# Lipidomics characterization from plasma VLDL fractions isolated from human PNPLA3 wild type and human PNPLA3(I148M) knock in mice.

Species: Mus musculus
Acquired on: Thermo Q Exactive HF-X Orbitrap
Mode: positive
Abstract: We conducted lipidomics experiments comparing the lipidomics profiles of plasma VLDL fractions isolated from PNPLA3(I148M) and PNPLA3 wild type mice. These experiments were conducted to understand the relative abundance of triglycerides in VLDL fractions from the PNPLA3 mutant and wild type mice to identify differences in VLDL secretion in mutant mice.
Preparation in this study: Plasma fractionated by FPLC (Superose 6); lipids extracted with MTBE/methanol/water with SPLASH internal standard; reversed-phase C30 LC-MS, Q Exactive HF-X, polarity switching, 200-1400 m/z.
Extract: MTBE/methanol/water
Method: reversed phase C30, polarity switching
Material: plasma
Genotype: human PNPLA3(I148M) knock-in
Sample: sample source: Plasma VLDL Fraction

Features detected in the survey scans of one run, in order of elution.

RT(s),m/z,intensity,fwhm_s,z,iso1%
847,311.1446,9.2e4,10,-,-
848,364.3054,1.2e5,52,-,-
848,250.1296,8.5e4,11,-,-
849,373.1835,9.4e4,8,-,-
849,414.2699,9.1e4,18,-,-
850,244.1405,1.4e5,71,-,-
850,421.3522,1.3e5,74,-,-
850,229.1913,9.2e4,18,-,-
851,494.4765,9.0e4,6,-,-
851,478.4816,8.8e4,7,-,-
852,207.0854,1.6e5,71,-,-
852,344.0472,1.3e5,26,-,-
852,221.1013,1.2e5,17,-,-
852,576.5568,1.1e5,21,-,-
852,321.2037,1.0e5,47,-,-
853,263.1866,9.8e4,13,-,-
853,476.3070,9.8e4,16,-,-
853,271.1879,9.6e4,37,-,-
853,248.0454,8.9e4,9,-,-
853,341.2300,8.9e4,19,-,-
853,245.1609,8.7e4,7,-,-
854,321.2643,9.4e4,16,-,-
854,277.2020,9.0e4,18,-,-
854,309.2280,1.6e5,73,-,-
854,271.1765,1.1e5,21,-,-
854,265.1774,1.0e5,23,-,-
854,409.3720,8.7e4,11,-,-
854,337.1607,8.5e4,14,-,-
855,245.1720,1.8e5,263,-,-
855,309.1671,1.3e5,5,-,-
855,309.1306,1.2e5,33,-,-
855,241.0957,1.2e5,30,-,-
855,302.2337,1.0e5,14,-,-
855,287.1828,9.5e4,12,-,-
855,328.2848,8.7e4,9,-,-
856,275.2775,9.7e4,11,-,-
856,296.1708,9.4e4,9,-,-
857,744.6731,1.2e5,19,-,-
857,372.2802,1.0e5,17,-,-
857,353.2298,9.3e4,6,-,-
